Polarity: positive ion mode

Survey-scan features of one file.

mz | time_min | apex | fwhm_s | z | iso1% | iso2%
363.034 | 1.88 | 4.5e3 | 2 | - | - | -
479.580 | 1.89 | 2.0e4 | 2 | - | - | -
263.071 | 1.89 | 1.6e4 | 4 | - | - | -
310.176 | 1.89 | 1.3e4 | 7 | 1 | 24 | -
498.551 | 1.89 | 1.1e4 | 2 | 2 | 50 | -
480.076 | 1.89 | 8.4e3 | 2 | - | - | -
517.528 | 1.89 | 4.3e3 | 2 | - | - | -
267.133 | 1.89 | 8.5e3 | 2 | - | - | -
707.049 | 1.89 | 4.4e3 | 3 | 1 | 38 | -
263.068 | 1.90 | 1.6e4 | 4 | - | - | -
407.238 | 1.90 | 7.5e3 | 3 | 2 | 50 | -
294.143 | 1.90 | 7.3e3 | 2 | - | - | -
418.226 | 1.90 | 5.1e3 | 2 | - | - | -
487.040 | 1.90 | 4.6e3 | 3 | - | - | -
272.021 | 1.90 | 4.4e3 | 3 | - | - | -
93.070 | 1.90 | 1.9e4 | 3 | 1 | 11 | -
131.049 | 1.90 | 1.9e4 | 2 | 1 | 13 | -
120.879 | 1.90 | 1.7e4 | 1 | - | - | -
572.137 | 1.90 | 1.7e4 | 2 | - | - | -
204.034 | 1.90 | 1.4e4 | 3 | - | - | -
654.094 | 1.90 | 1.2e4 | 2 | 1 | 24 | -
302.002 | 1.90 | 1.2e4 | 3 | - | - | -
234.059 | 1.90 | 1.1e4 | 3 | 1 | 27 | -
391.094 | 1.90 | 8.8e3 | 2 | 1 | 18 | -
117.057 | 1.90 | 8.6e3 | 3 | - | - | -
453.063 | 1.90 | 8.5e3 | 2 | - | - | -
534.188 | 1.90 | 7.9e3 | 2 | - | - | -
245.058 | 1.90 | 7.4e3 | 3 | - | - | -
388.086 | 1.90 | 5.4e3 | 1 | 2 | 50 | -
91.054 | 1.91 | 3.1e4 | 3 | 1 | 10 | -
119.072 | 1.91 | 2.7e4 | 2 | - | - | -
267.029 | 1.91 | 1.7e4 | 3 | 1 | 10 | -
77.039 | 1.91 | 1.7e4 | 3 | - | - | -
333.990 | 1.91 | 1.2e4 | 3 | - | - | -
467.079 | 1.91 | 4.7e3 | 2 | - | - | -
247.128 | 1.91 | 5.8e3 | 2 | - | - | -
210.051 | 1.91 | 5.0e3 | 3 | - | - | -
281.113 | 1.92 | 1.9e4 | 2 | - | - | -
550.117 | 1.92 | 6.9e3 | 2 | - | - | -
439.598 | 1.92 | 5.0e3 | 2 | - | - | -
294.537 | 1.92 | 4.2e3 | 2 | - | - | -
589.140 | 1.92 | 9.8e3 | 2 | 1 | 24 | -
629.135 | 1.92 | 7.8e3 | 2 | - | - | -
320.437 | 1.92 | 5.5e3 | 1 | - | - | -
667.080 | 1.92 | 5.0e3 | 2 | - | - | -
426.579 | 1.92 | 4.4e3 | 2 | 3 | 77 | -
306.052 | 1.93 | 1.3e4 | 2 | 2 | 21 | -
573.143 | 1.93 | 1.1e4 | 2 | 1 | 22 | -
462.103 | 1.93 | 9.3e3 | 2 | - | - | -
514.780 | 1.93 | 4.8e3 | 2 | 2 | 73 | -
348.070 | 1.93 | 4.3e3 | 3 | - | - | -
298.115 | 1.93 | 1.4e4 | 1 | - | - | -
357.249 | 1.93 | 1.3e4 | 3 | 1 | 20 | 16
440.087 | 1.93 | 5.4e3 | 2 | 2 | 31 | -
617.203 | 1.94 | 2.7e4 | 2 | 1 | 24 | -
244.165 | 1.94 | 1.6e4 | 3 | - | - | -
179.128 | 1.94 | 5.3e3 | 2 | - | - | -
440.970 | 1.94 | 4.6e3 | 2 | - | - | -
322.227 | 1.95 | 5.4e3 | 2 | - | - | -
382.223 | 1.95 | 5.3e3 | 2 | - | - | -
401.212 | 1.95 | 4.2e3 | 3 | - | - | -
573.704 | 1.96 | 1.2e4 | 2 | 2 | 48 | -
364.706 | 1.96 | 1.1e4 | 2 | 1 | 11 | -
386.688 | 1.96 | 8.5e3 | 2 | 2 | 57 | -
480.255 | 1.96 | 6.9e3 | 2 | - | - | -
587.268 | 1.96 | 5.2e3 | 2 | - | - | -
751.384 | 1.96 | 4.9e3 | 2 | - | - | -
313.110 | 1.96 | 4.5e3 | 2 | - | - | -
250.093 | 1.96 | 3.0e4 | 2 | - | - | -
240.102 | 1.96 | 1.1e4 | 2 | - | - | -
255.945 | 1.96 | 1.0e4 | 7 | - | - | -
398.175 | 1.96 | 5.4e3 | 2 | 2 | 44 | -
263.596 | 1.97 | 2.1e4 | 3 | 2 | 27 | -
515.314 | 1.97 | 4.9e3 | 2 | 1 | 28 | -
305.085 | 1.98 | 2.1e4 | 2 | 1 | 11 | -
310.129 | 1.98 | 8.1e3 | 1 | - | - | -
589.778 | 1.98 | 7.2e3 | 2 | 2 | 54 | -
257.979 | 1.98 | 5.4e3 | 2 | - | - | -
328.137 | 1.98 | 5.4e3 | 3 | - | - | -
408.222 | 1.98 | 1.6e4 | 2 | 2 | 44 | -
328.696 | 1.98 | 1.1e4 | 2 | 2 | 52 | -
371.541 | 1.98 | 6.1e3 | 2 | 3 | 64 | -
337.810 | 1.98 | 6.0e3 | 2 | 3 | 47 | -
465.703 | 1.98 | 5.2e3 | 2 | 2 | 40 | -
506.215 | 1.98 | 5.2e3 | 2 | - | - | -
509.222 | 1.99 | 2.7e4 | 2 | 2 | 46 | -
265.080 | 1.99 | 1.1e4 | 2 | - | - | -
498.229 | 1.99 | 1.0e4 | 2 | 2 | 46 | -
487.740 | 1.99 | 7.6e3 | 2 | - | - | -
430.204 | 1.99 | 7.4e3 | 2 | - | - | -
427.196 | 1.99 | 4.6e3 | 2 | - | - | -
370.207 | 1.99 | 6.6e3 | 2 | 3 | 48 | -
492.677 | 1.99 | 6.0e3 | 3 | 2 | 47 | -
146.060 | 2.00 | 2.5e4 | 2 | - | - | -
220.060 | 2.00 | 2.2e4 | 2 | - | - | -
192.065 | 2.00 | 1.5e4 | 2 | 1 | 11 | -
174.054 | 2.00 | 1.1e4 | 3 | - | - | -
136.075 | 2.00 | 9.3e3 | 2 | - | - | -
118.065 | 2.00 | 8.9e3 | 2 | 1 | 10 | -
310.174 | 2.00 | 5.8e3 | 5 | - | - | -
368.143 | 2.00 | 5.5e3 | 3 | - | - | -
218.974 | 2.00 | 4.5e3 | 13 | - | - | -
546.806 | 2.01 | 1.9e4 | 2 | 2 | 52 | -
377.522 | 2.01 | 8.0e3 | 2 | 3 | 54 | -
403.883 | 2.01 | 6.0e3 | 2 | - | - | -
565.779 | 2.01 | 4.4e3 | 2 | 2 | 66 | -
381.703 | 2.01 | 1.2e4 | 2 | - | - | -
706.363 | 2.01 | 5.0e3 | 2 | - | - | -
241.981 | 2.02 | 3.2e4 | 2 | - | - | -
316.053 | 2.02 | 2.6e4 | 1 | - | - | -
88.953 | 2.02 | 2.4e4 | 1 | - | - | -
198.939 | 2.02 | 1.4e4 | 1 | - | - | -
188.920 | 2.02 | 1.1e4 | 2 | - | - | -
429.255 | 2.02 | 1.1e4 | 3 | - | - | -
231.908 | 2.02 | 7.8e3 | 15 | - | - | -
77.038 | 2.02 | 7.4e3 | 2 | - | - | -
221.092 | 2.02 | 6.6e3 | 3 | - | - | -
374.876 | 2.02 | 1.1e4 | 2 | 3 | 55 | -
219.135 | 2.03 | 2.2e4 | 2 | - | - | -
370.730 | 2.03 | 5.0e3 | 2 | - | - | -
389.239 | 2.03 | 5.0e3 | 3 | - | - | -
427.227 | 2.04 | 7.1e3 | 2 | - | - | -
233.149 | 2.04 | 5.7e3 | 2 | - | - | -
186.118 | 2.04 | 5.7e3 | 2 | - | - | -
386.683 | 2.04 | 5.0e3 | 1 | - | - | -
432.692 | 2.04 | 4.7e3 | 2 | 2 | 58 | -
470.742 | 2.04 | 1.9e4 | 2 | 2 | 52 | -
118.122 | 2.04 | 5.8e3 | 18 | - | - | -
272.159 | 2.04 | 4.9e3 | 3 | - | - | -
259.153 | 2.05 | 4.6e3 | 2 | - | - | -
616.315 | 2.05 | 4.6e3 | 2 | 2 | 67 | -
324.675 | 2.05 | 4.6e3 | 3 | - | - | -
578.645 | 2.05 | 4.3e3 | 3 | 3 | 86 | -
247.128 | 2.05 | 2.9e4 | 2 | - | - | -
324.681 | 2.05 | 5.4e3 | 2 | - | - | -
472.241 | 2.06 | 1.8e4 | 2 | 1 | 22 | -
255.945 | 2.06 | 1.0e4 | 2 | - | - | -
201.123 | 2.06 | 9.1e3 | 3 | 1 | 14 | -
376.172 | 2.06 | 8.5e3 | 2 | - | - | -
229.118 | 2.06 | 5.6e3 | 2 | - | - | -
243.133 | 2.06 | 1.0e4 | 3 | - | - | -
398.155 | 2.06 | 4.3e3 | 3 | - | - | -
311.125 | 2.06 | 4.3e3 | 2 | - | - | -
276.181 | 2.07 | 5.0e3 | 2 | - | - | -
694.860 | 2.07 | 4.4e3 | 2 | 2 | 82 | -
386.554 | 2.07 | 7.1e3 | 2 | 3 | 58 | -
360.201 | 2.08 | 2.7e4 | 2 | 3 | 60 | -
539.795 | 2.08 | 6.2e3 | 3 | 2 | 43 | -
506.259 | 2.08 | 8.0e3 | 2 | 2 | 51 | -
318.167 | 2.08 | 6.6e3 | 2 | - | - | -
417.713 | 2.08 | 5.3e3 | 2 | 2 | 52 | -
299.152 | 2.08 | 4.3e3 | 2 | - | - | -
417.244 | 2.09 | 4.6e3 | 3 | - | - | -
200.123 | 2.09 | 4.5e3 | 2 | - | - | -
257.975 | 2.09 | 5.9e3 | 10 | - | - | -
260.159 | 2.09 | 5.8e3 | 3 | - | - | -
172.309 | 2.10 | 1.4e4 | 2 | - | - | -
330.164 | 2.10 | 6.3e3 | 3 | - | - | -
220.117 | 2.11 | 1.6e4 | 2 | - | - | -
203.139 | 2.11 | 1.2e4 | 2 | - | - | -
481.243 | 2.11 | 7.7e3 | 2 | 2 | 61 | -
181.071 | 2.11 | 6.0e3 | 2 | - | - | -
409.208 | 2.11 | 5.8e3 | 1 | - | - | -
416.214 | 2.11 | 4.5e3 | 2 | - | - | -
557.327 | 2.11 | 6.6e3 | 2 | 1 | 33 | -
242.100 | 2.11 | 6.1e3 | 2 | - | - | -
366.698 | 2.12 | 7.9e3 | 2 | 2 | 50 | -
257.975 | 2.13 | 6.5e3 | 2 | - | - | -
233.149 | 2.13 | 2.4e4 | 2 | 1 | 12 | -
252.071 | 2.13 | 1.1e4 | 2 | - | - | -
189.122 | 2.13 | 8.7e3 | 2 | - | - | -
143.117 | 2.13 | 5.4e3 | 2 | - | - | -
237.121 | 2.14 | 1.3e4 | 2 | - | - | -
430.722 | 2.14 | 4.5e3 | 2 | - | - | -
424.196 | 2.15 | 1.4e4 | 2 | - | - | -
132.101 | 2.15 | 6.7e3 | 4 | - | - | -
406.201 | 2.15 | 5.9e3 | 2 | - | - | -
803.410 | 2.15 | 5.5e3 | 2 | 1 | 42 | -
70.012 | 2.15 | 5.2e3 | 109 | - | - | -
201.123 | 2.15 | 2.2e4 | 2 | 1 | 10 | -
229.118 | 2.15 | 1.5e4 | 2 | - | - | -
461.251 | 2.15 | 1.3e4 | 2 | 2 | 39 | -
495.058 | 2.15 | 6.8e3 | 2 | - | - | -
413.205 | 2.15 | 5.3e3 | 2 | 2 | 42 | -
212.089 | 2.15 | 5.1e3 | 2 | - | - | -
495.258 | 2.15 | 4.9e3 | 2 | - | - | -
223.109 | 2.16 | 2.4e4 | 2 | - | - | -
176.554 | 2.16 | 5.0e3 | 254 | - | - | -
494.856 | 2.16 | 4.6e3 | 2 | - | - | -
472.244 | 2.16 | 4.5e3 | 2 | - | - | -
203.109 | 2.16 | 7.6e3 | 2 | 2 | 24 | -
416.285 | 2.16 | 7.0e3 | 2 | - | - | -
423.222 | 2.16 | 4.7e3 | 2 | - | - | -
431.536 | 2.17 | 6.2e3 | 2 | 3 | 75 | -
635.805 | 2.17 | 5.7e3 | 2 | 2 | 58 | -
232.154 | 2.17 | 1.7e4 | 2 | - | - | -
185.022 | 2.17 | 7.5e3 | 63 | - | - | -
431.529 | 2.17 | 5.8e3 | 2 | 3 | 82 | -
333.211 | 2.17 | 4.3e3 | 1 | - | - | -
128.019 | 2.18 | 1.3e4 | 172 | - | - | -
261.143 | 2.18 | 7.2e3 | 2 | - | - | -
302.413 | 2.19 | 1.2e4 | 2 | - | - | -
421.531 | 2.19 | 1.2e4 | 2 | 3 | 64 | -
430.726 | 2.19 | 8.6e3 | 2 | 2 | 47 | -
490.786 | 2.19 | 8.2e3 | 2 | 2 | 64 | -
302.664 | 2.19 | 7.5e3 | 2 | - | - | -
306.917 | 2.19 | 7.4e3 | 2 | 2 | 27 | -
370.231 | 2.19 | 4.8e3 | 2 | 2 | 50 | -
236.999 | 2.19 | 4.4e3 | 8 | - | - | -
612.819 | 2.19 | 1.6e4 | 2 | 2 | 63 | -
316.405 | 2.19 | 6.2e3 | 2 | - | - | -
432.252 | 2.19 | 4.2e3 | 2 | 1 | 41 | -
306.143 | 2.20 | 8.5e3 | 2 | - | - | -
207.111 | 2.20 | 6.9e3 | 2 | - | - | -
389.237 | 2.20 | 5.6e3 | 1 | - | - | -
201.043 | 2.20 | 1.4e4 | 2 | - | - | -
98.536 | 2.20 | 6.9e3 | 2 | - | - | -
231.169 | 2.20 | 6.3e3 | 2 | - | - | -
516.765 | 2.20 | 5.3e3 | 2 | - | - | -
278.491 | 2.20 | 4.5e3 | 2 | 3 | 50 | -
404.517 | 2.21 | 5.9e3 | 2 | - | - | -
334.162 | 2.22 | 3.0e4 | 2 | - | - | -
173.081 | 2.22 | 6.2e3 | 2 | - | - | -
403.557 | 2.22 | 6.0e3 | 2 | - | - | -
195.062 | 2.22 | 5.8e3 | 2 | - | - | -
446.261 | 2.22 | 1.5e4 | 2 | 1 | 27 | -
593.328 | 2.22 | 1.4e4 | 2 | 1 | 30 | -
316.142 | 2.22 | 1.2e4 | 1 | - | - | -
482.758 | 2.22 | 1.1e4 | 3 | 2 | 51 | -
595.280 | 2.22 | 9.4e3 | 2 | 1 | 31 | -
254.135 | 2.22 | 9.4e3 | 2 | - | - | -
372.705 | 2.22 | 6.2e3 | 2 | - | - | -
517.261 | 2.23 | 1.9e4 | 2 | 1 | 24 | -
384.185 | 2.23 | 1.4e4 | 2 | 2 | 36 | -
729.411 | 2.23 | 8.8e3 | 2 | - | - | -
630.346 | 2.23 | 7.6e3 | 2 | - | - | -
256.459 | 2.23 | 6.7e3 | 2 | - | - | -
218.974 | 2.23 | 4.5e3 | 6 | - | - | -
409.720 | 2.23 | 4.5e3 | 2 | - | - | -
315.684 | 2.23 | 4.2e3 | 2 | - | - | -
472.755 | 2.23 | 1.4e4 | 2 | 2 | 48 | -
356.205 | 2.23 | 5.4e3 | 2 | 2 | 43 | -
302.195 | 2.24 | 2.4e4 | 2 | - | - | -
485.357 | 2.24 | 2.3e4 | 2 | 1 | 25 | -
243.184 | 2.24 | 7.7e3 | 2 | - | - | -
606.317 | 2.24 | 1.7e4 | 2 | 2 | 69 | -
546.790 | 2.24 | 8.7e3 | 2 | 2 | 60 | -
404.548 | 2.25 | 9.4e3 | 2 | 3 | 49 | -
218.151 | 2.25 | 6.4e3 | 36 | - | - | -
415.260 | 2.26 | 1.1e4 | 2 | 2 | 41 | -
480.261 | 2.26 | 9.9e3 | 2 | 2 | 43 | -
337.215 | 2.26 | 9.4e3 | 2 | 2 | 38 | -
536.802 | 2.26 | 6.5e3 | 2 | - | - | -
277.178 | 2.26 | 6.4e3 | 2 | - | - | -
303.161 | 2.26 | 5.0e3 | 2 | 2 | 26 | -
126.990 | 2.26 | 4.8e3 | 48 | - | - | -
142.976 | 2.26 | 2.3e4 | 24 | - | - | -
586.838 | 2.26 | 1.3e4 | 2 | 2 | 36 | -
403.877 | 2.26 | 9.6e3 | 2 | 3 | 64 | -
605.309 | 2.26 | 4.9e3 | 2 | 2 | 52 | -
270.191 | 2.26 | 4.5e3 | 3 | - | - | -
229.155 | 2.27 | 1.2e4 | 2 | - | - | -
279.092 | 2.27 | 7.4e3 | 7 | - | - | -
167.548 | 2.27 | 4.8e3 | 212 | - | - | -
449.730 | 2.27 | 8.1e3 | 3 | 2 | 48 | -
460.719 | 2.27 | 7.0e3 | 2 | 2 | 49 | -
428.259 | 2.27 | 4.7e3 | 2 | - | - | -
253.118 | 2.28 | 2.5e4 | 2 | 1 | 12 | -
236.999 | 2.28 | 4.3e3 | 4 | - | - | -
181.072 | 2.28 | 2.7e4 | 2 | - | - | -
555.792 | 2.28 | 1.6e4 | 2 | 2 | 60 | -
370.865 | 2.28 | 8.4e3 | 2 | - | - | -
400.231 | 2.28 | 4.9e3 | 2 | - | - | -
383.513 | 2.28 | 4.8e3 | 2 | 3 | 59 | -
475.755 | 2.28 | 4.6e3 | 2 | 1 | 39 | -
579.273 | 2.29 | 6.9e3 | 2 | 2 | 57 | -
425.727 | 2.29 | 6.2e3 | 2 | 2 | 51 | -
257.975 | 2.29 | 5.7e3 | 11 | - | - | -
636.295 | 2.29 | 1.4e4 | 2 | 2 | 55 | -
500.922 | 2.29 | 1.0e4 | 2 | 3 | 75 | -
340.684 | 2.29 | 9.8e3 | 3 | - | - | -
529.290 | 2.29 | 9.2e3 | 2 | 3 | 92 | -
647.285 | 2.29 | 9.0e3 | 2 | 2 | 58 | -
560.772 | 2.29 | 7.3e3 | 3 | 2 | 58 | -
439.186 | 2.29 | 4.2e3 | 2 | 3 | 79 | -
320.077 | 2.30 | 1.6e4 | 2 | 1 | 13 | -
392.707 | 2.30 | 9.6e3 | 3 | 2 | 36 | -
239.149 | 2.30 | 9.1e3 | 3 | - | - | -
392.956 | 2.30 | 7.9e3 | 2 | - | - | -
314.365 | 2.30 | 5.2e3 | 2 | - | - | -
280.129 | 2.30 | 4.7e3 | 2 | - | - | -
365.744 | 2.30 | 4.7e3 | 2 | - | - | -
299.098 | 2.30 | 1.4e4 | 2 | - | - | -
231.169 | 2.30 | 8.0e3 | 3 | - | - | -
561.817 | 2.30 | 7.8e3 | 2 | - | - | -
544.057 | 2.30 | 7.4e3 | 2 | - | - | -
231.907 | 2.30 | 5.0e3 | 3 | - | - | -
571.307 | 2.30 | 4.6e3 | 2 | - | - | -
400.464 | 2.30 | 4.2e3 | 2 | 2 | 63 | -
375.186 | 2.31 | 2.2e4 | 2 | 1 | 18 | -
347.691 | 2.31 | 1.6e4 | 2 | - | - | -
477.256 | 2.31 | 1.0e4 | 2 | 3 | 88 | -
297.165 | 2.31 | 9.3e3 | 2 | - | - | -
330.200 | 2.31 | 6.5e3 | 2 | - | - | -
494.259 | 2.31 | 6.4e3 | 2 | - | - | -
543.807 | 2.31 | 6.1e3 | 2 | 2 | 67 | -
494.006 | 2.31 | 6.0e3 | 2 | 2 | 66 | -
562.063 | 2.31 | 4.9e3 | 2 | - | - | -
207.073 | 2.31 | 4.7e3 | 2 | - | - | -
463.252 | 2.31 | 7.2e3 | 1 | 3 | 80 | -
347.942 | 2.31 | 6.7e3 | 2 | - | - | -
428.228 | 2.31 | 6.2e3 | 3 | 3 | 65 | -
641.832 | 2.31 | 6.0e3 | 2 | 2 | 70 | -
569.071 | 2.31 | 5.1e3 | 2 | 2 | 81 | -
230.141 | 2.31 | 5.0e3 | 5 | - | - | -
551.561 | 2.32 | 7.0e3 | 2 | - | - | -
551.308 | 2.32 | 5.9e3 | 3 | 2 | 78 | -
506.252 | 2.32 | 4.8e3 | 2 | - | - | -
569.316 | 2.32 | 4.4e3 | 2 | - | - | -
491.712 | 2.32 | 9.2e3 | 2 | 2 | 55 | -
589.297 | 2.32 | 8.6e3 | 3 | 2 | 67 | -
334.140 | 2.32 | 8.4e3 | 2 | - | - | -
472.737 | 2.32 | 6.9e3 | 2 | 2 | 56 | -
537.786 | 2.32 | 5.9e3 | 2 | 2 | 53 | -
229.155 | 2.33 | 2.3e4 | 3 | - | - | -
346.220 | 2.33 | 1.1e4 | 2 | 1 | 18 | -
276.177 | 2.33 | 6.2e3 | 2 | - | - | -
417.902 | 2.33 | 5.8e3 | 2 | - | - | -
166.086 | 2.33 | 5.3e3 | 6 | - | - | -
369.214 | 2.33 | 5.0e3 | 2 | - | - | -
243.184 | 2.33 | 2.5e4 | 2 | - | - | -
142.064 | 2.33 | 1.9e4 | 2 | - | - | -
227.078 | 2.33 | 1.8e4 | 2 | 1 | 11 | -
120.080 | 2.33 | 1.3e4 | 4 | - | - | -
284.068 | 2.33 | 6.8e3 | 2 | - | - | -
116.071 | 2.33 | 4.8e3 | 3 | - | - | -
117.057 | 2.34 | 3.1e4 | 2 | - | - | -
132.081 | 2.34 | 2.9e4 | 2 | 1 | 12 | -
115.053 | 2.34 | 2.8e4 | 2 | - | - | -
289.049 | 2.34 | 2.2e4 | 2 | 1 | 15 | -
130.064 | 2.34 | 1.7e4 | 2 | - | - | -
306.038 | 2.34 | 9.6e3 | 2 | - | - | -
243.044 | 2.34 | 9.2e3 | 2 | - | - | -
438.586 | 2.34 | 8.9e3 | 2 | 3 | 74 | -
160.075 | 2.34 | 8.8e3 | 2 | - | - | -
279.096 | 2.34 | 6.9e3 | 2 | - | - | -
548.933 | 2.34 | 6.7e3 | 2 | - | - | -
373.001 | 2.34 | 6.4e3 | 2 | - | - | -
447.132 | 2.34 | 5.7e3 | 1 | - | - | -
91.054 | 2.34 | 5.4e3 | 2 | - | - | -
411.954 | 2.34 | 4.6e3 | 2 | - | - | -
622.073 | 2.34 | 4.5e3 | 2 | 2 | 65 | -
302.081 | 2.34 | 4.4e3 | 2 | - | - | -
405.891 | 2.34 | 8.6e3 | 2 | 3 | 65 | -
365.180 | 2.34 | 8.4e3 | 2 | 2 | 40 | -
389.203 | 2.34 | 8.4e3 | 2 | - | - | -
442.989 | 2.34 | 6.3e3 | 2 | - | - | -
608.328 | 2.34 | 4.9e3 | 2 | 2 | 63 | -
621.853 | 2.35 | 1.0e4 | 2 | - | - | -
590.315 | 2.35 | 6.8e3 | 3 | 3 | 96 | -
318.166 | 2.35 | 6.6e3 | 2 | - | - | -
548.769 | 2.35 | 6.6e3 | 2 | 2 | 109 | -
434.244 | 2.35 | 1.9e4 | 2 | 3 | 67 | -
416.251 | 2.35 | 1.3e4 | 2 | 2 | 43 | -
366.189 | 2.35 | 1.2e4 | 3 | - | - | -
325.932 | 2.35 | 1.1e4 | 2 | 2 | 26 | -
326.189 | 2.35 | 7.4e3 | 3 | - | - | -
366.518 | 2.35 | 6.8e3 | 2 | - | - | -
515.783 | 2.35 | 5.5e3 | 1 | - | - | -
427.557 | 2.35 | 4.6e3 | 2 | - | - | -
237.121 | 2.36 | 6.2e3 | 2 | - | - | -
487.769 | 2.36 | 5.3e3 | 2 | - | - | -
487.261 | 2.36 | 4.4e3 | 2 | - | - | -
486.670 | 2.37 | 7.3e3 | 2 | - | - | -
236.070 | 2.37 | 4.9e3 | 5 | - | - | -
410.227 | 2.37 | 2.6e4 | 2 | 2 | 38 | -
405.603 | 2.37 | 9.5e3 | 2 | 2 | 37 | -
378.639 | 2.37 | 9.1e3 | 2 | 2 | 50 | -
267.133 | 2.37 | 7.1e3 | 2 | - | - | -
221.169 | 2.37 | 6.4e3 | 2 | - | - | -
432.216 | 2.37 | 5.1e3 | 2 | - | - | -
577.263 | 2.38 | 9.6e3 | 2 | - | - | -
441.332 | 2.38 | 9.4e3 | 2 | - | - | -
475.255 | 2.38 | 1.8e4 | 3 | 2 | 47 | -
475.505 | 2.38 | 1.8e4 | 2 | - | - | -
633.332 | 2.38 | 1.1e4 | 3 | 3 | 84 | -
376.173 | 2.38 | 7.2e3 | 4 | - | - | -
367.653 | 2.38 | 7.2e3 | 2 | 2 | 47 | -
658.838 | 2.38 | 5.4e3 | 3 | 2 | 82 | -
430.839 | 2.38 | 5.3e3 | 3 | - | - | -
379.635 | 2.38 | 4.8e3 | 2 | - | - | -
484.988 | 2.38 | 4.7e3 | 3 | - | - | -
401.223 | 2.39 | 1.3e4 | 2 | 2 | 25 | -
332.180 | 2.39 | 9.8e3 | 2 | - | - | -
431.035 | 2.39 | 6.7e3 | 2 | - | - | -
263.105 | 2.39 | 6.1e3 | 2 | - | - | -
538.545 | 2.39 | 5.9e3 | 1 | - | - | -
538.290 | 2.39 | 5.6e3 | 2 | 2 | 81 | -
235.106 | 2.39 | 4.6e3 | 3 | - | - | -
682.041 | 2.39 | 4.5e3 | 2 | 3 | 108 | -
